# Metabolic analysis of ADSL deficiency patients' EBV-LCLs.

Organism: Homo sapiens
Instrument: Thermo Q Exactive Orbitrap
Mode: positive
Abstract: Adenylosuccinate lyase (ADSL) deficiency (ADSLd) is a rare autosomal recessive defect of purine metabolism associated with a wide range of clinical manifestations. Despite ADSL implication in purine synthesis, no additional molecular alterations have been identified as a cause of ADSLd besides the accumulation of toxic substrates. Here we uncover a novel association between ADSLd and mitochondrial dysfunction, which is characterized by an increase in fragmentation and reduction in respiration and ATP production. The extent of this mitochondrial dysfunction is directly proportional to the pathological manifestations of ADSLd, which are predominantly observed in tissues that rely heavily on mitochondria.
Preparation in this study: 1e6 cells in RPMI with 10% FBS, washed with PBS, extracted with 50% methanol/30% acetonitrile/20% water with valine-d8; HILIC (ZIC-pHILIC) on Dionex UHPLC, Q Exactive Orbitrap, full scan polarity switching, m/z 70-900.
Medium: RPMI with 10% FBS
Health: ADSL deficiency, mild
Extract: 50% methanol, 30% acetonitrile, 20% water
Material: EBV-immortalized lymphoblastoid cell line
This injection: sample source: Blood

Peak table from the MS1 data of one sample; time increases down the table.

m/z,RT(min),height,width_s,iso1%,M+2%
222.170,10.52,1.3e5,18,-,-
186.113,10.52,1.2e5,10,-,-
270.181,10.52,1.2e5,8,-,-
218.110,10.52,1.1e5,21,-,-
272.150,10.52,1.1e5,21,-,-
210.170,10.52,1.0e5,18,-,-
154.086,10.52,9.8e4,14,-,-
335.157,10.52,9.5e4,11,-,-
348.029,10.52,9.5e4,10,-,-
199.108,10.52,8.6e4,15,-,-
161.092,10.52,8.0e4,15,-,-
370.052,10.54,6.6e5,13,-,-
426.048,10.54,6.2e5,11,13,-
228.123,10.54,1.4e5,38,-,-
104.059,10.54,1.4e5,14,-,-
89.071,10.54,1.3e5,23,-,-
130.123,10.54,1.1e5,15,-,-
251.175,10.54,1.0e5,13,-,-
237.911,10.54,9.5e4,11,-,-
180.102,10.54,9.1e4,17,-,-
233.915,10.56,6.1e5,18,21,65
330.008,10.56,4.9e5,49,-,-
637.134,10.56,3.4e5,11,-,-
98.984,10.56,3.3e5,13,-,-
158.154,10.56,2.6e5,58,-,-
276.196,10.56,1.9e5,19,-,-
251.054,10.56,1.8e5,8,-,-
171.110,10.56,1.7e5,9,-,-
236.149,10.56,1.5e5,19,-,-
383.217,10.56,1.5e5,25,-,-
193.134,10.56,1.4e5,16,-,-
107.070,10.56,1.1e5,35,-,-
526.431,10.56,1.1e5,14,-,-
157.028,10.56,1.1e5,17,-,-
118.082,10.56,1.0e5,8,-,-
283.175,10.56,9.1e4,8,-,-
261.121,10.58,3.5e5,10,-,-
212.077,10.58,2.8e5,20,-,-
374.037,10.58,2.7e5,10,-,-
111.067,10.58,2.6e5,8,-,-
432.280,10.58,2.2e5,27,-,-
304.300,10.58,1.9e5,54,-,-
149.100,10.58,1.8e5,5,-,-
391.284,10.58,1.6e5,21,-,-
408.368,10.58,1.5e5,18,-,-
204.123,10.58,1.3e5,36,-,-
215.125,10.58,1.2e5,15,-,-
677.135,10.58,1.2e5,6,-,-
206.102,10.58,1.1e5,10,-,-
242.063,10.58,1.1e5,9,-,-
227.139,10.58,1.1e5,8,-,-
167.107,10.58,1.0e5,8,-,-
200.092,10.58,1.0e5,8,-,-
220.082,10.61,6.4e5,10,-,-
212.105,10.61,6.4e5,64,-,-
308.106,10.61,4.9e5,14,-,-
212.104,10.61,4.5e5,52,-,-
344.034,10.61,2.7e5,24,-,-
212.109,10.61,2.5e5,19,-,-
186.076,10.61,2.1e5,20,-,-
295.096,10.61,2.0e5,9,-,-
311.099,10.61,1.8e5,9,-,-
100.022,10.61,1.6e5,5,-,-
424.363,10.61,1.6e5,20,-,-
304.161,10.61,1.6e5,9,-,-
111.044,10.61,1.5e5,6,-,-
232.118,10.61,1.3e5,11,-,-
369.005,10.61,1.2e5,9,-,-
329.174,10.63,5.7e5,8,-,-
541.162,10.63,5.5e5,13,19,-
152.049,10.63,4.7e5,10,-,-
194.118,10.63,4.4e5,38,-,-
388.254,10.63,3.4e5,52,-,-
100.039,10.63,1.4e5,43,-,-
291.065,10.63,1.3e5,6,-,-
141.066,10.63,1.2e5,19,-,-
158.097,10.63,1.2e5,11,-,-
212.087,10.65,8.5e5,29,-,-
615.174,10.65,6.6e5,9,-,-
346.047,10.65,6.3e5,13,-,-
252.144,10.65,5.9e5,53,-,-
637.157,10.65,5.1e5,10,39,-
148.011,10.65,4.7e5,6,-,-
162.022,10.65,2.8e5,10,-,-
176.092,10.65,2.7e5,13,-,-
306.075,10.65,2.6e5,18,-,-
77.022,10.65,2.6e5,10,-,-
103.955,10.65,2.6e5,21,-,-
245.059,10.65,2.5e5,11,-,-
681.120,10.65,2.4e5,8,-,-
117.066,10.65,2.2e5,23,-,-
212.122,10.65,2.0e5,5,-,-
168.069,10.65,1.9e5,18,-,-
212.010,10.65,1.9e5,24,-,-
401.195,10.65,1.6e5,20,-,-
76.020,10.65,1.6e5,15,-,-
380.337,10.65,1.5e5,31,-,-
352.055,10.67,8.3e5,26,-,-
659.138,10.67,2.7e5,9,-,-
148.038,10.67,2.4e5,13,-,-
501.169,10.67,1.2e5,9,-,-
91.979,10.67,8.3e4,14,-,-
233.059,10.69,7.0e5,11,-,-
148.074,10.69,4.3e5,10,-,-
235.634,10.69,3.9e5,9,-,-
142.086,10.69,2.3e5,16,-,-
308.041,10.69,1.8e5,10,-,-
212.085,10.71,8.3e5,45,-,-
189.087,10.71,6.1e5,14,-,-
252.108,10.71,5.1e5,13,-,-
130.045,10.71,4.8e5,9,-,-
212.126,10.71,4.2e5,13,-,-
212.063,10.71,3.2e5,14,-,-
227.034,10.71,3.0e5,14,-,-
212.112,10.71,2.7e5,18,-,-
386.192,10.71,2.4e5,10,-,-
474.061,10.71,1.5e5,10,-,-
499.108,10.71,9.5e4,10,-,-
214.099,10.73,7.3e5,34,-,-
215.094,10.73,3.5e5,24,-,-
85.028,10.73,2.5e5,9,-,-
73.790,10.73,1.1e5,10,-,-
131.034,10.75,9.5e5,10,-,-
212.106,10.75,7.0e5,23,-,-
213.094,10.75,5.2e5,47,-,-
98.984,10.75,3.6e5,14,-,-
212.081,10.75,3.5e5,15,-,-
200.165,10.75,2.5e5,20,-,-
452.395,10.75,2.3e5,11,-,-
258.110,10.75,2.2e5,24,-,-
112.039,10.75,9.0e4,16,-,-
148.076,10.77,5.8e5,13,-,-
542.068,10.77,4.5e5,11,-,-
148.047,10.77,4.2e5,9,-,-
148.072,10.77,4.1e5,10,-,-
119.058,10.77,2.9e5,8,-,-
268.060,10.77,2.3e5,13,-,-
295.114,10.77,1.9e5,9,-,-
73.789,10.77,8.9e4,10,-,-
170.042,10.79,6.1e5,10,-,-
190.071,10.79,6.0e5,11,-,-
686.098,10.79,4.3e5,14,-,-
172.060,10.79,4.1e5,13,-,-
317.095,10.79,2.2e5,6,-,-
148.085,10.79,2.1e5,15,-,-
188.092,10.79,2.1e5,33,-,-
257.149,10.79,2.0e5,21,-,-
233.077,10.79,1.7e5,6,-,-
365.105,10.79,1.7e5,16,-,-
193.134,10.79,1.5e5,16,-,-
288.225,10.79,1.5e5,5,-,-
476.059,10.79,1.4e5,8,-,-
147.913,10.79,1.3e5,9,-,-
101.035,10.79,1.1e5,11,-,-
107.060,10.79,7.8e4,29,-,-
400.244,10.82,4.6e5,26,-,-
99.055,10.82,4.2e5,144,-,-
339.077,10.82,3.6e5,13,-,-
191.111,10.82,3.3e5,48,-,-
157.097,10.82,2.9e5,40,-,-
148.013,10.82,2.6e5,10,-,-
428.037,10.82,2.4e5,14,-,-
344.066,10.82,2.0e5,6,-,-
176.092,10.82,1.9e5,14,-,-
383.217,10.82,1.5e5,18,-,-
333.169,10.82,1.5e5,14,-,-
226.038,10.82,1.3e5,10,-,-
216.063,10.84,9.8e5,10,-,-
361.059,10.84,5.5e5,9,-,-
423.183,10.84,3.9e5,20,-,-
145.097,10.84,3.6e5,16,-,-
247.094,10.84,3.3e5,11,-,-
175.071,10.84,3.2e5,10,-,-
112.051,10.84,2.7e5,14,-,-
256.165,10.84,2.6e5,16,-,-
238.045,10.84,2.5e5,9,-,-
252.049,10.84,2.4e5,11,-,-
346.031,10.84,2.3e5,25,-,-
245.150,10.84,2.2e5,44,-,-
382.201,10.84,1.9e5,9,-,-
543.071,10.84,1.7e5,11,-,-
212.013,10.84,1.5e5,8,-,-
199.108,10.84,1.2e5,19,-,-
114.066,10.84,1.2e5,18,-,-
227.114,10.86,5.5e5,9,-,-
244.166,10.86,4.0e5,10,-,-
169.058,10.86,3.5e5,14,-,-
383.041,10.86,2.4e5,6,-,-
144.085,10.86,2.2e5,19,-,-
124.059,10.86,2.1e5,19,-,-
198.124,10.86,1.8e5,15,-,-
170.081,10.86,1.6e5,43,-,-
156.102,10.86,1.3e5,11,-,-
354.285,10.86,1.2e5,11,-,-
272.171,10.88,3.8e5,13,-,-
212.128,10.88,3.4e5,16,-,-
137.065,10.88,2.4e5,5,-,-
276.196,10.88,2.2e5,13,-,-
193.095,10.88,2.2e5,10,-,-
212.180,10.88,1.5e5,9,-,-
